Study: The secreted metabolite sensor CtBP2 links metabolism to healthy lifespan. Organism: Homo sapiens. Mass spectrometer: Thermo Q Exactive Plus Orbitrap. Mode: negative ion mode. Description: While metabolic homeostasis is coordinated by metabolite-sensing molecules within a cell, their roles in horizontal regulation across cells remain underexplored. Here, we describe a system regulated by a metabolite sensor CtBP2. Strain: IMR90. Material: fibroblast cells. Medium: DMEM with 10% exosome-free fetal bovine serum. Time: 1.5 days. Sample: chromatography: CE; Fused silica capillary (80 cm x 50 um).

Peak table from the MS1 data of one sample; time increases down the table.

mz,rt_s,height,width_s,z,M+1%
174.947,1034,3.8e4,3,-,-
414.845,1035,7.7e3,71,-,-
176.936,1036,5.2e4,18,-,-
75.561,1037,1.9e4,5,-,-
608.835,1037,6.2e3,73,-,-
76.970,1039,1.7e4,2,-,-
75.561,1041,1.9e4,7,-,-
108.996,1041,3.5e4,4,-,-
94.980,1042,4.8e4,4,-,-
76.970,1042,1.8e4,4,-,-
108.996,1045,3.6e4,9,-,-
73.029,1045,1.4e4,36,-,-
96.960,1045,9.1e3,3,-,-
76.970,1046,2.2e4,4,-,-
512.822,1047,2.6e4,73,-,-
108.996,1048,3.7e4,3,-,-
94.980,1049,5.0e4,5,-,-
98.974,1049,1.1e4,39,-,-
80.963,1049,6.2e3,12,-,-
76.970,1050,1.8e4,9,-,-
236.902,1052,1.1e4,70,-,-
96.960,1052,8.1e3,3,-,-
98.974,1054,1.0e4,4,-,-
75.561,1054,1.9e4,13,-,-
555.994,1055,6.2e3,4,-,-
76.970,1059,1.9e4,8,-,-
176.936,1061,4.9e4,9,-,-
166.066,1061,6.8e3,284,-,-
158.925,1062,1.4e4,31,-,-
94.981,1063,5.1e4,9,-,-
108.996,1063,3.6e4,11,-,-
98.974,1063,8.5e3,12,-,-
555.993,1065,5.7e3,3,-,-
76.970,1066,1.8e4,4,-,-
94.981,1067,4.9e4,5,-,-
75.562,1069,2.0e4,17,-,-
155.002,1070,1.3e4,67,-,-
76.970,1070,1.6e4,3,-,-
80.963,1070,5.7e3,24,-,-
444.972,1071,6.3e3,11,-,-
494.969,1071,5.1e3,4,-,-
94.981,1071,5.2e4,24,-,-
352.890,1073,5.1e3,69,-,-
98.974,1074,8.7e3,12,-,-
71.014,1075,5.2e3,6,-,-
115.004,1076,8.5e4,6,1,5
212.980,1076,2.1e4,9,-,-
76.970,1076,1.8e4,6,-,-
158.925,1076,1.2e4,10,-,-
75.561,1077,1.9e4,3,-,-
174.947,1079,4.5e4,9,-,-
75.562,1079,1.8e4,7,-,-
96.960,1079,6.8e3,3,-,-
108.996,1079,3.5e4,3,-,-
115.004,1080,3.1e4,3,-,-
76.970,1080,1.8e4,7,-,-
98.974,1081,9.7e3,17,-,-
96.960,1083,7.5e3,6,-,-
108.996,1084,3.6e4,8,-,-
176.936,1084,4.5e4,5,-,-
76.970,1087,1.8e4,2,-,-
75.561,1087,1.8e4,3,-,-
80.963,1087,6.4e3,34,-,-
176.936,1089,3.8e4,6,-,-
387.977,1090,6.0e3,13,-,-
111.009,1091,3.1e4,4,-,-
76.970,1091,1.5e4,3,-,-
191.015,1091,1.2e4,4,-,-
193.024,1091,2.4e4,11,1,8
383.046,1091,1.8e4,12,-,-
582.927,1091,7.3e3,13,-,-
191.014,1091,6.0e3,3,-,-
87.009,1093,1.2e4,9,-,-
288.996,1094,7.9e4,16,1,9
386.973,1094,7.1e4,18,-,-
484.950,1094,4.0e4,15,1,8
481.023,1094,3.5e4,17,1,17
111.009,1094,3.4e4,9,-,-
94.981,1094,4.5e4,4,-,-
108.996,1094,3.4e4,9,-,-
75.561,1094,1.9e4,7,-,-
310.978,1094,6.2e3,10,-,-
176.936,1096,4.0e4,5,-,-
75.561,1096,1.8e4,4,-,-
87.009,1098,7.9e3,5,-,-
98.974,1098,8.7e3,3,-,-
75.561,1101,1.8e4,7,-,-
96.968,1102,6.7e3,5,-,-
73.029,1104,1.5e4,62,-,-
98.974,1104,9.6e3,6,-,-
108.996,1105,3.7e4,9,-,-
94.981,1105,4.7e4,12,-,-
158.925,1106,1.3e4,18,-,-
174.947,1108,4.6e4,30,-,-
75.561,1108,1.9e4,6,-,-
76.970,1108,1.8e4,18,-,-
176.936,1109,5.2e4,15,-,-
94.981,1110,5.2e4,13,-,-
76.970,1111,1.7e4,4,-,-
108.996,1112,3.7e4,7,-,-
